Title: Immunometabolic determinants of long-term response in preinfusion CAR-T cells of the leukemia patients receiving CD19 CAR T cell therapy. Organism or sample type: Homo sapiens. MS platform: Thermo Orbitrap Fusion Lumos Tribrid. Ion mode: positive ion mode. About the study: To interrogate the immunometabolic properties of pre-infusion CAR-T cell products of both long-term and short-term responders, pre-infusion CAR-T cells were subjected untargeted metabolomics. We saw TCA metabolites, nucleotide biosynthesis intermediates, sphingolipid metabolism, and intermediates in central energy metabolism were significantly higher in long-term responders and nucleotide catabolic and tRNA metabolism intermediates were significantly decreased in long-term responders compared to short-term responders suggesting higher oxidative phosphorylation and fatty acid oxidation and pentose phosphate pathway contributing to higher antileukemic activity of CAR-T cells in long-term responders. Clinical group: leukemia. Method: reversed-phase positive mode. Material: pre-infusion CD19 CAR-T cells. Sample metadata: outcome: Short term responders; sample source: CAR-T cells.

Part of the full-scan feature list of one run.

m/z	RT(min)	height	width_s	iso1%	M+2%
139.050	14.55	3.7e5	25	-	-
135.945	14.57	5.7e5	16	-	-
140.070	14.57	1.4e5	5	-	-
115.086	14.58	5.0e5	5	-	-
141.066	14.59	8.1e5	30	-	-
114.055	14.59	5.2e5	13	-	-
124.039	14.62	7.6e5	7	-	-
125.036	14.62	7.1e5	5	-	-
130.050	14.62	6.3e5	13	-	-
389.112	14.62	5.4e5	119	-	-
128.019	14.62	3.0e5	46	-	-
127.039	14.63	7.5e5	4	11	-
129.066	14.63	5.2e5	6	-	-
224.068	14.65	1.5e5	4	-	-
178.285	14.66	2.4e5	4	-	-
125.036	14.68	7.2e5	4	-	-
130.008	14.69	9.2e5	15	-	-
113.107	14.69	6.9e5	9	-	-
127.039	14.70	7.6e5	5	-	-
113.034	14.70	6.8e5	51	-	-
128.951	14.70	5.1e5	12	-	-
163.940	14.70	3.8e5	64	-	-
134.987	14.71	1.8e5	62	-	-
124.039	14.72	7.6e5	12	-	-
138.986	14.72	1.4e5	45	-	-
125.036	14.73	7.4e5	9	-	-
113.107	14.73	7.0e5	4	-	-
110.009	14.73	1.8e5	93	-	-
128.951	14.74	5.4e5	11	-	-
114.055	14.74	5.2e5	7	-	-
129.066	14.77	5.0e5	12	-	-
184.969	14.77	1.8e5	72	-	-
124.059	14.77	1.5e5	8	-	-
137.132	14.78	8.8e5	23	-	-
126.055	14.78	6.4e5	15	-	-
145.134	14.78	3.1e5	144	-	-
127.039	14.80	7.4e5	15	-	-
114.055	14.81	4.4e5	3	-	-
139.982	14.86	1.2e6	21	-	-
130.008	14.87	8.0e5	2	-	-
115.087	14.88	4.6e5	5	-	-
145.050	14.89	5.9e5	100	-	-
178.283	14.89	2.3e5	6	-	-
127.087	14.92	8.2e5	76	-	-
131.052	14.93	2.5e5	7	-	-
143.959	14.93	1.7e5	68	-	-
121.065	14.94	4.6e5	2	-	-
115.075	14.94	3.6e5	3	-	-
123.044	14.95	2.2e5	4	-	-
129.102	14.96	6.7e5	5	-	-
109.101	14.97	7.9e5	4	-	-
